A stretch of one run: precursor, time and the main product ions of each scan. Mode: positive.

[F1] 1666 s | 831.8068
| mass/charge | Int. |
| ----- | ----- |
| 95.0870 | 45 |
| 97.1027 | 13 |
| 109.1017 | 24 |
| 111.1185 | 15 |
| 121.1029 | 18 |
| 123.1187 | 17 |
| 135.1189 | 14 |
| 149.1347 | 10 |
| 225.2220 | 67 |
| 226.2249 | 43 |
| 227.2297 | 14 |
| 254.2890 | 13 |
| 255.2926 | 11 |
| 272.2972 | 55 |
| 273.3005 | 41 |
| 274.3059 | 15 |
| 299.2587 | 19 |
| 300.2649 | 13 |
| 523.4730 | 123 |
| 524.4767 | 355 |
| 525.4796 | 332 |
| 570.5484 | 243 |
| 571.5518 | 827 |
| 572.5551 | 1000 |

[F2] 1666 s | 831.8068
| mass/charge | Int. |
| ----- | ----- |
| 523.5898 | 104 |
| 524.5899 | 264 |
| 525.5920 | 195 |
| 569.6208 | 15 |
| 570.6786 | 339 |
| 571.6837 | 1000 |
| 572.6757 | 857 |
| 575.6285 | 15 |
| 603.6581 | 11 |
| 813.7959 | 39 |
| 814.9698 | 60 |

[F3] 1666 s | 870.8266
| mass/charge | Int. |
| ----- | ----- |
| 208.0644 | 15 |
| 314.9167 | 90 |
| 321.2855 | 66 |
| 391.4680 | 73 |
| 481.4622 | 41 |
| 517.9282 | 60 |
| 521.4657 | 87 |
| 523.6336 | 147 |
| 533.5821 | 77 |
| 540.0091 | 43 |
| 541.5339 | 309 |
| 551.6634 | 133 |
| 565.7523 | 86 |
| 569.6292 | 233 |
| 597.1130 | 82 |
| 597.7273 | 188 |
| 600.7607 | 78 |
| 602.6709 | 91 |
| 604.3831 | 24 |
| 613.5612 | 181 |
| 615.6779 | 34 |
| 631.4827 | 140 |
| 642.6357 | 25 |
| 674.0856 | 33 |
| 677.4231 | 45 |
| 685.7923 | 132 |
| 725.7507 | 40 |
| 785.6683 | 85 |
| 790.3012 | 156 |
| 802.8326 | 60 |
| 812.8467 | 152 |
| 824.6372 | 41 |
| 852.0543 | 91 |
| 853.0334 | 376 |
| 870.8282 | 1000 |

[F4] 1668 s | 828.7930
| mass/charge | Int. |
| ----- | ----- |
| 523.5696 | 139 |
| 545.5950 | 117 |
| 546.5586 | 45 |
| 549.6016 | 34 |
| 550.6214 | 13 |
| 568.8132 | 30 |
| 569.8872 | 1000 |
| 571.5411 | 240 |
| 572.5561 | 88 |
| 573.5751 | 44 |
| 574.6659 | 18 |
| 577.6017 | 21 |
| 578.6125 | 11 |
| 599.5900 | 164 |
| 600.5815 | 66 |
| 811.7341 | 23 |

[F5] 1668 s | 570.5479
| mass/charge | Int. |
| ----- | ----- |
| 121.1479 | 110 |
| 123.1219 | 143 |
| 135.1293 | 214 |
| 137.1517 | 112 |
| 139.1540 | 14 |
| 149.1303 | 139 |
| 157.2047 | 19 |
| 158.2025 | 86 |
| 163.1829 | 56 |
| 164.1677 | 19 |
| 177.1607 | 24 |
| 186.2018 | 17 |
| 187.2370 | 18 |
| 191.2327 | 13 |
| 209.2592 | 13 |
| 212.2063 | 18 |
| 223.1818 | 24 |
| 225.2255 | 1000 |
| 226.2716 | 18 |
| 273.1053 | 18 |
| 281.3232 | 25 |
| 284.3039 | 13 |
| 299.3006 | 285 |
| 328.3790 | 328 |
| 346.4084 | 13 |
| 495.7497 | 23 |
| 552.6359 | 15 |

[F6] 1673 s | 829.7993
| mass/charge | Int. |
| ----- | ----- |
| 523.5047 | 146 |
| 524.5229 | 216 |
| 546.5903 | 13 |
| 547.5342 | 11 |
| 569.7629 | 35 |
| 570.6070 | 593 |
| 571.5927 | 1000 |
| 572.5005 | 53 |
| 573.4966 | 83 |
| 574.4987 | 35 |
| 575.5732 | 30 |
| 600.5199 | 13 |
| 601.5651 | 19 |
| 812.6752 | 11 |
| 813.7725 | 49 |

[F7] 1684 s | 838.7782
| mass/charge | Int. |
| ----- | ----- |
| 523.6379 | 21 |
| 524.5854 | 39 |
| 525.5446 | 26 |
| 535.5141 | 40 |
| 536.5475 | 71 |
| 537.5851 | 198 |
| 538.6035 | 359 |
| 539.5587 | 267 |
| 549.5013 | 60 |
| 550.5621 | 147 |
| 551.5909 | 255 |
| 552.5620 | 328 |
| 553.5547 | 292 |
| 557.6537 | 12 |
| 562.7822 | 11 |
| 563.6020 | 343 |
| 564.5768 | 1000 |
| 565.5731 | 988 |
| 566.5698 | 109 |
| 567.6260 | 122 |
| 577.5983 | 105 |
| 578.6097 | 309 |
| 579.6002 | 355 |
| 580.6194 | 17 |
| 581.5433 | 26 |
| 583.6415 | 13 |
| 591.6615 | 20 |
| 592.5999 | 138 |
| 593.5938 | 113 |
| 761.7054 | 16 |
| 778.8230 | 29 |
| 779.7207 | 12 |
| 791.5779 | 22 |
| 796.7278 | 15 |
| 820.8478 | 93 |
| 821.9296 | 127 |

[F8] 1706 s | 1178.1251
| mass/charge | Int. |
| ----- | ----- |
| 130.9036 | 54 |
| 131.0150 | 46 |
| 131.1264 | 9 |
| 840.8271 | 6 |
| 1160.1152 | 10 |
| 1178.1262 | 1000 |

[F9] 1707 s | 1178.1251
| mass/charge | Int. |
| ----- | ----- |
| 841.0721 | 701 |
| 1160.3917 | 931 |
| 1161.3958 | 1000 |

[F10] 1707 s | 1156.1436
| mass/charge | Int. |
| ----- | ----- |
| 268.3007 | 79 |
| 338.3062 | 200 |
| 339.3095 | 14 |
| 587.5906 | 11 |
| 605.5995 | 1000 |
| 605.7736 | 10 |
| 606.6027 | 155 |
| 1156.1428 | 34 |

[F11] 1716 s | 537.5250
| mass/charge | Int. |
| ----- | ----- |
| 99.1092 | 43 |
| 113.0853 | 78 |
| 123.1000 | 40 |
| 127.1077 | 147 |
| 137.0961 | 68 |
| 141.1360 | 86 |
| 151.1375 | 48 |
| 155.1114 | 107 |
| 169.1166 | 81 |
| 179.1430 | 52 |
| 183.2011 | 53 |
| 211.1796 | 31 |
| 225.2780 | 232 |
| 238.0672 | 31 |
| 239.2806 | 145 |
| 253.2325 | 56 |
| 254.2797 | 40 |
| 257.2682 | 71 |
| 263.2844 | 156 |
| 280.1135 | 25 |
| 281.2150 | 1000 |
| 282.1271 | 73 |
| 291.2169 | 22 |
| 297.2820 | 246 |
| 299.3223 | 201 |
| 313.3005 | 31 |
| 399.4168 | 23 |
| 451.3560 | 23 |
| 455.2840 | 38 |
| 477.3365 | 48 |
| 479.2692 | 40 |
| 501.5625 | 21 |
| 504.1858 | 67 |
| 518.2419 | 37 |
| 519.4801 | 76 |
| 520.1476 | 91 |

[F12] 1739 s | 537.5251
| mass/charge | Int. |
| ----- | ----- |
| 111.0208 | 16 |
| 121.0883 | 21 |
| 125.1212 | 38 |
| 127.0969 | 85 |
| 137.1109 | 61 |
| 141.1698 | 269 |
| 155.1808 | 237 |
| 169.0946 | 198 |
| 193.1178 | 18 |
| 211.2134 | 12 |
| 217.2704 | 11 |
| 223.1088 | 16 |
| 225.2841 | 370 |
| 239.1680 | 245 |
| 263.2967 | 329 |
| 269.2662 | 36 |
| 278.1924 | 11 |
| 279.2615 | 13 |
| 281.2342 | 1000 |
| 282.1828 | 28 |
| 291.3392 | 29 |
| 297.2508 | 369 |
| 299.2936 | 60 |
| 305.1562 | 13 |
| 307.2591 | 12 |
| 309.1529 | 27 |
| 455.3711 | 13 |
| 467.2521 | 18 |
| 477.6706 | 15 |
| 479.2758 | 64 |
| 504.2350 | 20 |
| 518.7245 | 12 |
| 519.4661 | 74 |
| 520.2319 | 60 |

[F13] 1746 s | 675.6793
| mass/charge | Int. |
| ----- | ----- |
| 147.1055 | 14 |
| 239.3007 | 15 |
| 274.3043 | 15 |
| 305.2697 | 1000 |
| 306.2668 | 982 |
| 307.2570 | 500 |
| 314.2212 | 11 |
| 321.2716 | 21 |
| 369.3740 | 23 |
| 370.4300 | 99 |
| 371.4086 | 60 |
| 391.2307 | 14 |
| 548.6121 | 11 |
| 555.5743 | 11 |
| 561.3434 | 15 |
| 604.7151 | 12 |
| 615.9384 | 13 |
| 639.8660 | 14 |
| 657.6550 | 46 |

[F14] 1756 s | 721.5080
| mass/charge | Int. |
| ----- | ----- |
| 165.1812 | 159 |
| 168.9580 | 146 |
| 184.1336 | 877 |
| 365.3442 | 650 |
| 366.4443 | 450 |
| 373.1409 | 228 |
| 384.3217 | 189 |
| 415.2101 | 145 |
| 437.3370 | 199 |
| 459.5043 | 235 |
| 464.4880 | 191 |
| 475.3028 | 185 |
| 477.4180 | 184 |
| 507.4113 | 400 |
| 512.6011 | 143 |
| 535.5715 | 161 |
| 539.7184 | 195 |
| 562.4974 | 190 |
| 565.5707 | 185 |
| 580.4939 | 147 |
| 581.3421 | 171 |
| 585.3818 | 174 |
| 597.4820 | 382 |
| 599.6061 | 255 |
| 619.6567 | 237 |
| 635.4810 | 199 |
| 636.2840 | 599 |
| 639.3378 | 227 |
| 653.3547 | 219 |
| 660.3638 | 215 |
| 661.4540 | 575 |
| 663.5684 | 521 |
| 674.8372 | 219 |
| 702.4982 | 720 |
| 703.7457 | 1000 |
| 706.9102 | 290 |

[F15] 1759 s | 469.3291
| mass/charge | Int. |
| ----- | ----- |
| 171.0475 | 29 |
| 213.2141 | 11 |
| 242.1753 | 16 |
| 251.9648 | 23 |
| 261.2852 | 25 |
| 284.1781 | 21 |
| 325.2720 | 15 |
| 327.3378 | 38 |
| 329.2477 | 1000 |
| 331.3071 | 18 |
| 340.2938 | 13 |
| 348.8482 | 16 |
| 352.4341 | 17 |
| 353.3148 | 11 |
| 358.3125 | 12 |
| 366.3775 | 11 |
| 367.2078 | 15 |
| 369.4489 | 18 |
| 378.3746 | 19 |
| 383.0846 | 21 |
| 384.3308 | 24 |
| 385.3112 | 20 |
| 387.2552 | 131 |
| 401.3517 | 25 |
| 408.3809 | 26 |
| 409.2294 | 59 |
| 411.2372 | 138 |
| 412.4060 | 12 |
| 413.3718 | 28 |
| 427.1800 | 13 |
| 430.4187 | 22 |
| 438.0195 | 21 |
| 448.4674 | 26 |
| 450.4812 | 27 |
| 452.5370 | 67 |
| 460.4567 | 15 |

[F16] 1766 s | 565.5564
| mass/charge | Int. |
| ----- | ----- |
| 113.0801 | 131 |
| 127.0092 | 232 |
| 136.0692 | 25 |
| 137.1497 | 46 |
| 141.0839 | 276 |
| 151.1216 | 39 |
| 155.0877 | 307 |
| 167.0847 | 30 |
| 169.1811 | 260 |
| 179.1154 | 40 |
| 197.0483 | 202 |
| 207.2663 | 17 |
| 221.2498 | 28 |
| 225.1744 | 106 |
| 229.1956 | 16 |
| 239.2305 | 216 |
| 253.2466 | 275 |
| 257.2491 | 71 |
| 263.2247 | 225 |
| 267.3069 | 74 |
| 281.2107 | 471 |
| 282.3148 | 29 |
| 285.1886 | 51 |
| 286.8692 | 30 |
| 291.2146 | 287 |
| 297.3156 | 357 |
| 299.3365 | 71 |
| 303.2191 | 22 |
| 309.2097 | 1000 |
| 310.3524 | 46 |
| 327.3512 | 106 |
| 347.1690 | 23 |
| 483.3198 | 35 |
| 501.4666 | 21 |
| 528.4350 | 16 |
| 547.3941 | 55 |

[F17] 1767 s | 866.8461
| mass/charge | Int. |
| ----- | ----- |
| 268.2307 | 74 |
| 331.2796 | 80 |
| 487.4316 | 67 |
| 536.6049 | 73 |
| 537.6086 | 194 |
| 541.4201 | 62 |
| 551.7176 | 126 |
| 553.6927 | 70 |
| 565.7224 | 1000 |
| 567.7916 | 170 |
| 575.7075 | 95 |
| 579.6529 | 957 |
| 580.7880 | 365 |
| 581.8019 | 71 |
| 585.7422 | 456 |
| 587.5465 | 62 |
| 593.0338 | 64 |
| 593.6732 | 654 |
| 598.1545 | 86 |
| 607.7064 | 133 |
| 613.5048 | 169 |
| 614.8052 | 69 |
| 681.8179 | 60 |
| 699.9398 | 137 |
| 715.6105 | 90 |
| 771.6893 | 73 |
| 779.7102 | 62 |
| 784.9983 | 72 |
| 806.9517 | 102 |
| 808.0554 | 88 |
| 808.8339 | 361 |
| 831.5660 | 93 |
| 835.7441 | 121 |
| 838.1496 | 117 |
| 849.4035 | 134 |
| 850.6176 | 146 |

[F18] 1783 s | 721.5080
| mass/charge | Int. |
| ----- | ----- |
| 184.0739 | 532 |
| 185.0703 | 174 |
| 297.1718 | 234 |
| 307.2886 | 194 |
| 315.2177 | 145 |
| 363.3033 | 142 |
| 364.2991 | 452 |
| 365.4529 | 516 |
| 366.4222 | 344 |
| 371.2989 | 310 |
| 392.3870 | 170 |
| 397.2379 | 378 |
| 424.3813 | 140 |
| 437.2919 | 475 |
| 465.4302 | 333 |
| 483.3362 | 211 |
| 492.5112 | 237 |
| 517.5558 | 128 |
| 569.8575 | 128 |
| 571.0173 | 165 |
| 580.9583 | 172 |
| 595.4037 | 181 |
| 600.4932 | 244 |
| 608.4370 | 224 |
| 630.7729 | 206 |
| 636.4006 | 307 |
| 639.2916 | 305 |
| 645.4452 | 173 |
| 653.1097 | 362 |
| 661.3583 | 568 |
| 663.7701 | 1000 |
| 675.5018 | 138 |
| 689.6921 | 296 |
| 702.9040 | 861 |
| 703.6750 | 801 |
| 704.6852 | 349 |

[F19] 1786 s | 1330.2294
| mass/charge | Int. |
| ----- | ----- |
| 473.1241 | 155 |
| 531.7740 | 174 |
| 593.4798 | 124 |
| 601.8292 | 279 |
| 643.8464 | 201 |
| 753.8038 | 80 |
| 779.9547 | 97 |
| 971.7029 | 268 |
| 1020.0746 | 75 |
| 1057.5238 | 473 |
| 1063.1079 | 302 |
| 1146.2333 | 53 |
| 1162.2878 | 221 |
| 1189.3615 | 105 |
| 1197.7905 | 164 |
| 1198.8901 | 58 |
| 1212.1626 | 245 |
| 1220.0569 | 94 |
| 1232.4283 | 118 |
| 1267.7784 | 160 |
| 1270.1099 | 486 |
| 1271.1313 | 101 |
| 1272.4238 | 265 |
| 1284.5280 | 108 |
| 1286.3966 | 604 |
| 1287.5653 | 91 |
| 1312.2365 | 1000 |
| 1313.4534 | 121 |

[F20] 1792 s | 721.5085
| mass/charge | Int. |
| ----- | ----- |
| 184.0656 | 729 |
| 255.2615 | 134 |
| 330.1849 | 224 |
| 338.4014 | 152 |
| 342.3662 | 132 |
| 353.3944 | 222 |
| 364.4056 | 372 |
| 365.4211 | 261 |
| 397.3758 | 301 |
| 413.9984 | 178 |
| 437.2854 | 606 |
| 457.1761 | 192 |
| 461.2220 | 130 |
| 463.3716 | 362 |
| 465.0370 | 567 |
| 521.4988 | 143 |
| 533.4183 | 216 |
| 551.7800 | 190 |
| 554.6139 | 134 |
| 557.1547 | 264 |
| 579.6791 | 192 |
| 581.0736 | 326 |
| 597.4893 | 345 |
| 601.4819 | 153 |
| 623.6601 | 283 |
| 633.5686 | 188 |
| 636.4818 | 600 |
| 639.3907 | 364 |
| 653.2748 | 715 |
| 661.7489 | 424 |
| 663.6334 | 250 |
| 686.8082 | 198 |
| 689.6974 | 137 |
| 693.7160 | 151 |
| 702.7688 | 1000 |
| 703.8389 | 846 |

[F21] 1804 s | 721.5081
| mass/charge | Int. |
| ----- | ----- |
| 184.1105 | 927 |
| 255.2858 | 184 |
| 274.2668 | 139 |
| 340.3640 | 142 |
| 356.2147 | 201 |
| 363.3197 | 228 |
| 382.2513 | 341 |
| 406.3102 | 157 |
| 437.2883 | 534 |
| 443.2751 | 126 |
| 464.4086 | 286 |
| 465.2851 | 770 |
| 517.5322 | 161 |
| 521.5828 | 204 |
| 535.5526 | 280 |
| 551.6334 | 218 |
| 557.4777 | 210 |
| 587.1998 | 165 |
| 597.6953 | 133 |
| 603.8302 | 126 |
| 605.3177 | 327 |
| 609.2922 | 163 |
| 613.6553 | 231 |
| 623.8316 | 264 |
| 636.4398 | 562 |
| 639.4436 | 276 |
| 655.5701 | 131 |
| 661.6730 | 327 |
| 663.6671 | 1000 |
| 675.0597 | 162 |
| 685.5920 | 141 |
| 690.6611 | 134 |
| 692.5928 | 183 |
| 703.0796 | 460 |
| 703.8591 | 777 |
| 704.4656 | 157 |

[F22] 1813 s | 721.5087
| mass/charge | Int. |
| ----- | ----- |
| 184.1725 | 508 |
| 347.1646 | 122 |
| 365.7210 | 166 |
| 368.9987 | 103 |
| 385.3380 | 113 |
| 397.4026 | 645 |
| 437.3610 | 455 |
| 441.3636 | 102 |
| 442.1935 | 144 |
| 464.4333 | 92 |
| 477.6899 | 160 |
| 481.3399 | 104 |
| 549.5062 | 100 |
| 553.4354 | 98 |
| 558.6851 | 101 |
| 571.3774 | 118 |
| 577.5917 | 125 |
| 581.3707 | 163 |
| 597.6572 | 194 |
| 605.5775 | 194 |
| 623.5936 | 146 |
| 633.6184 | 112 |
| 636.2617 | 93 |
| 637.6702 | 97 |
| 639.4323 | 748 |
| 653.4300 | 321 |
| 660.9249 | 169 |
| 661.5983 | 706 |
| 663.4772 | 162 |
| 677.7340 | 141 |
| 689.7512 | 203 |
| 693.7725 | 150 |
| 702.6649 | 175 |
| 703.7875 | 1000 |
| 704.7134 | 278 |
| 719.8600 | 105 |

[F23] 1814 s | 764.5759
| mass/charge | Int. |
| ----- | ----- |
| 291.2095 | 72 |
| 318.3027 | 60 |
| 338.1347 | 72 |
| 342.4238 | 95 |
| 376.2597 | 86 |
| 383.2815 | 73 |
| 417.1274 | 87 |
| 453.1638 | 89 |
| 481.4008 | 85 |
| 493.4420 | 157 |
| 509.0641 | 73 |
| 521.5520 | 160 |
| 577.3160 | 127 |
| 611.9755 | 91 |
| 622.5187 | 80 |
| 623.7969 | 315 |
| 630.6794 | 68 |
| 631.5703 | 98 |
| 646.1348 | 77 |
| 648.0435 | 61 |
| 651.3075 | 59 |
| 663.6846 | 119 |
| 674.2401 | 59 |
| 679.4030 | 480 |
| 681.9420 | 242 |
| 695.9798 | 73 |
| 702.8956 | 94 |
| 703.7652 | 95 |
| 704.6644 | 513 |
| 706.4312 | 139 |
| 718.6822 | 79 |
| 734.2748 | 89 |
| 745.7750 | 287 |
| 746.6976 | 1000 |
| 747.7568 | 60 |
| 756.5638 | 96 |

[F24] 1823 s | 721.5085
| mass/charge | Int. |
| ----- | ----- |
| 184.1274 | 533 |
| 185.0393 | 241 |
| 340.3539 | 205 |
| 357.2915 | 181 |
| 364.4503 | 413 |
| 373.6625 | 295 |
| 397.4532 | 213 |
| 437.2526 | 799 |
| 444.3100 | 134 |
| 445.4388 | 157 |
| 447.5482 | 137 |
| 455.5366 | 121 |
| 464.9066 | 143 |
| 469.1843 | 122 |
| 494.2175 | 153 |
| 507.4728 | 153 |
| 562.8654 | 166 |
| 580.6688 | 232 |
| 581.3784 | 324 |
| 589.4264 | 163 |
| 597.5125 | 170 |
| 601.7227 | 121 |
| 605.4901 | 330 |
| 623.6823 | 172 |
| 639.3006 | 606 |
| 653.4739 | 189 |
| 660.8692 | 302 |
| 661.6135 | 711 |
| 663.3109 | 417 |
| 663.9183 | 175 |
| 665.4928 | 210 |
| 685.6930 | 204 |
| 702.7382 | 538 |
| 703.8287 | 1000 |
| 716.3492 | 177 |
| 717.2869 | 146 |

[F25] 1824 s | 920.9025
| mass/charge | Int. |
| ----- | ----- |
| 190.2129 | 80 |
| 301.3191 | 74 |
| 353.2535 | 108 |
| 475.4428 | 111 |
| 477.5319 | 138 |
| 484.3958 | 100 |
| 539.2692 | 121 |
| 546.4409 | 140 |
| 551.5047 | 66 |
| 581.4587 | 90 |
| 593.5945 | 108 |
| 637.5831 | 68 |
| 640.5217 | 157 |
| 649.7686 | 93 |
| 661.6717 | 63 |
| 668.5474 | 257 |
| 669.4374 | 84 |
| 678.9329 | 229 |
| 694.7971 | 113 |
| 712.9766 | 76 |
| 740.3878 | 127 |
| 753.7636 | 77 |
| 770.9818 | 170 |
| 787.5470 | 343 |
| 788.7541 | 389 |
| 797.9272 | 74 |
| 800.6942 | 83 |
| 803.9407 | 121 |
| 835.3664 | 147 |
| 838.5988 | 108 |
| 861.5908 | 272 |
| 862.5059 | 122 |
| 884.8577 | 79 |
| 890.1089 | 105 |
| 902.7045 | 1000 |
| 903.6370 | 746 |

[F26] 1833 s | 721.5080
| mass/charge | Int. |
| ----- | ----- |
| 184.1315 | 366 |
| 312.7023 | 135 |
| 335.0373 | 124 |
| 357.2186 | 253 |
| 365.3820 | 323 |
| 366.3915 | 507 |
| 382.4462 | 237 |
| 397.4597 | 451 |
| 409.4717 | 217 |
| 437.1213 | 487 |
| 443.3477 | 160 |
| 465.4268 | 175 |
| 473.2910 | 130 |
| 495.5970 | 120 |
| 496.6064 | 125 |
| 544.0422 | 176 |
| 579.0004 | 222 |
| 593.2838 | 142 |
| 603.4520 | 189 |
| 605.2991 | 145 |
| 606.4825 | 161 |
| 607.3615 | 196 |
| 622.8933 | 147 |
| 635.1807 | 132 |
| 636.3214 | 451 |
| 639.4258 | 257 |
| 660.7869 | 153 |
| 661.8033 | 371 |
| 662.8517 | 155 |
| 663.5471 | 274 |
| 664.7693 | 120 |
| 677.4539 | 134 |
| 693.9011 | 123 |
| 702.6136 | 197 |
| 703.7139 | 1000 |
| 709.1965 | 127 |

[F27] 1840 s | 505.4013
| mass/charge | Int. |
| ----- | ----- |
| 180.9625 | 110 |
| 224.9952 | 126 |
| 253.1699 | 395 |
| 265.1109 | 131 |
| 291.3392 | 133 |
| 317.3659 | 149 |
| 321.0945 | 169 |
| 333.0617 | 105 |
| 334.9955 | 288 |
| 343.2034 | 158 |
| 355.9969 | 230 |
| 360.4138 | 232 |
| 361.2202 | 143 |
| 363.1187 | 124 |
| 365.1035 | 274 |
| 377.2579 | 204 |
| 378.3429 | 333 |
| 385.4608 | 112 |
| 389.1970 | 279 |
| 403.3515 | 104 |
| 417.4120 | 139 |
| 420.2479 | 214 |
| 421.1090 | 251 |
| 423.1916 | 574 |
| 428.9792 | 116 |
| 437.2923 | 478 |
| 445.3100 | 852 |
| 446.1747 | 263 |
| 447.3955 | 482 |
| 449.2915 | 112 |
| 463.2527 | 133 |
| 464.3311 | 171 |
| 486.4501 | 228 |
| 487.4914 | 1000 |
| 488.4202 | 696 |
| 496.8855 | 293 |

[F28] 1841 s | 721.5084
| mass/charge | Int. |
| ----- | ----- |
| 168.0152 | 176 |
| 184.0697 | 326 |
| 185.1234 | 117 |
| 260.1701 | 125 |
| 265.2201 | 155 |
| 338.3489 | 288 |
| 363.3387 | 264 |
| 365.4228 | 274 |
| 385.1686 | 174 |
| 390.3839 | 100 |
| 397.2657 | 474 |
| 415.1700 | 170 |
| 437.2722 | 644 |
| 465.2682 | 152 |
| 531.4001 | 137 |
| 562.4882 | 207 |
| 571.1086 | 288 |
| 576.1389 | 106 |
| 577.3459 | 104 |
| 581.3030 | 334 |
| 602.6964 | 197 |
| 623.7119 | 362 |
| 636.2847 | 529 |
| 639.2577 | 1000 |
| 653.2105 | 539 |
| 660.9413 | 316 |
| 661.8379 | 345 |
| 662.6421 | 104 |
| 663.4108 | 951 |
| 674.8665 | 110 |
| 677.6238 | 101 |
| 679.4257 | 206 |
| 687.2377 | 133 |
| 693.5814 | 113 |
| 703.4559 | 558 |
| 704.5999 | 265 |

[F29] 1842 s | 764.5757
| mass/charge | Int. |
| ----- | ----- |
| 186.9843 | 109 |
| 324.8318 | 100 |
| 373.2919 | 62 |
| 387.2466 | 58 |
| 411.2314 | 87 |
| 440.1831 | 59 |
| 460.2410 | 76 |
| 493.5300 | 119 |
| 519.4006 | 77 |
| 547.3944 | 58 |
| 554.2585 | 71 |
| 559.3818 | 58 |
| 565.5493 | 85 |
| 599.8003 | 77 |
| 601.0344 | 59 |
| 610.9274 | 91 |
| 623.6045 | 147 |
| 624.6076 | 100 |
| 627.6348 | 150 |
| 631.6866 | 74 |
| 656.2341 | 85 |
| 663.4685 | 202 |
| 666.6720 | 97 |
| 674.6872 | 62 |
| 679.4910 | 203 |
| 682.0567 | 152 |
| 682.6772 | 71 |
| 697.3073 | 73 |
| 704.5043 | 194 |
| 706.6400 | 216 |
| 732.8208 | 62 |
| 736.9510 | 80 |
| 737.5999 | 95 |
| 745.7039 | 275 |
| 746.6460 | 1000 |
| 747.4298 | 223 |

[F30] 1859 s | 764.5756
| mass/charge | Int. |
| ----- | ----- |
| 373.0619 | 44 |
| 378.4564 | 41 |
| 403.3450 | 73 |
| 435.1972 | 48 |
| 436.3989 | 44 |
| 477.0146 | 50 |
| 493.7202 | 116 |
| 494.5129 | 56 |
| 506.7256 | 41 |
| 521.7197 | 161 |
| 536.3730 | 82 |
| 596.4212 | 51 |
| 614.2692 | 98 |
| 622.7542 | 48 |
| 623.8458 | 100 |
| 634.6304 | 56 |
| 637.9528 | 45 |
| 639.6498 | 53 |
| 640.9145 | 59 |
| 663.2957 | 57 |
| 679.6877 | 64 |
| 681.5490 | 75 |
| 682.5757 | 164 |
| 683.6884 | 49 |
| 696.2047 | 97 |
| 697.2272 | 154 |
| 702.4799 | 101 |
| 704.5684 | 165 |
| 705.6967 | 66 |
| 706.5490 | 45 |
| 719.8893 | 111 |
| 721.0421 | 51 |
| 728.9414 | 46 |
| 745.8206 | 416 |
| 746.7734 | 1000 |
| 747.6816 | 97 |

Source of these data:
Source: Homo sapiens
Instrument: LTQ Orbitrap Velos
Material: cells
Treatment: viral protein NSP4 plasmid
Time: 48 h
Strain: HEK293T
Dataset: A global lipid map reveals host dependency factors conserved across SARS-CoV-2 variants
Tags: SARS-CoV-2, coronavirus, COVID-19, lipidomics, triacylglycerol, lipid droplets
